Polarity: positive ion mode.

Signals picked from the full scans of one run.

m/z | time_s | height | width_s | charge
153.128 | 353 | 1.2e1 | 6 | -
455.176 | 354 | 2.8e1 | 6 | -
622.264 | 354 | 1.8e1 | 6 | -
109.970 | 354 | 1.1e1 | 18 | -
714.299 | 355 | 2.4e1 | 4 | -
100.958 | 355 | 1.5e1 | 10 | -
716.283 | 355 | 1.5e1 | 5 | -
102.506 | 355 | 1.3e1 | 10 | -
617.133 | 355 | 9.8e0 | 8 | -
728.264 | 355 | 7.1e0 | 6 | -
668.276 | 357 | 2.6e1 | 9 | -
124.959 | 357 | 1.2e1 | 13 | -
142.995 | 358 | 1.3e1 | 9 | -
841.308 | 359 | 1.8e1 | 8 | -
512.206 | 359 | 1.8e1 | 6 | -
108.963 | 360 | 2.3e1 | 46 | -
114.967 | 361 | 2.0e1 | 22 | -
187.929 | 361 | 1.5e1 | 8 | -
178.989 | 361 | 1.5e1 | 8 | -
159.965 | 361 | 1.4e1 | 18 | -
811.310 | 362 | 1.6e1 | 5 | -
140.070 | 362 | 1.2e1 | 9 | -
690.217 | 362 | 1.2e1 | 11 | -
123.067 | 363 | 1.4e1 | 13 | -
727.258 | 363 | 1.3e1 | 9 | -
360.091 | 365 | 2.8e1 | 6 | -
265.075 | 365 | 2.5e1 | 7 | -
683.276 | 365 | 1.8e1 | 15 | -
112.958 | 365 | 1.2e1 | 16 | -
126.967 | 365 | 1.2e1 | 21 | -
391.285 | 365 | 1.1e1 | 7 | -
128.952 | 366 | 2.2e1 | 22 | -
589.262 | 366 | 2.1e1 | 8 | -
135.969 | 366 | 2.0e1 | 27 | -
185.927 | 366 | 1.2e1 | 8 | -
231.053 | 366 | 1.1e1 | 9 | -
390.987 | 367 | 1.7e1 | 5 | -
130.969 | 367 | 1.4e1 | 16 | -
634.247 | 368 | 2.6e1 | 7 | -
669.274 | 368 | 2.2e1 | 15 | -
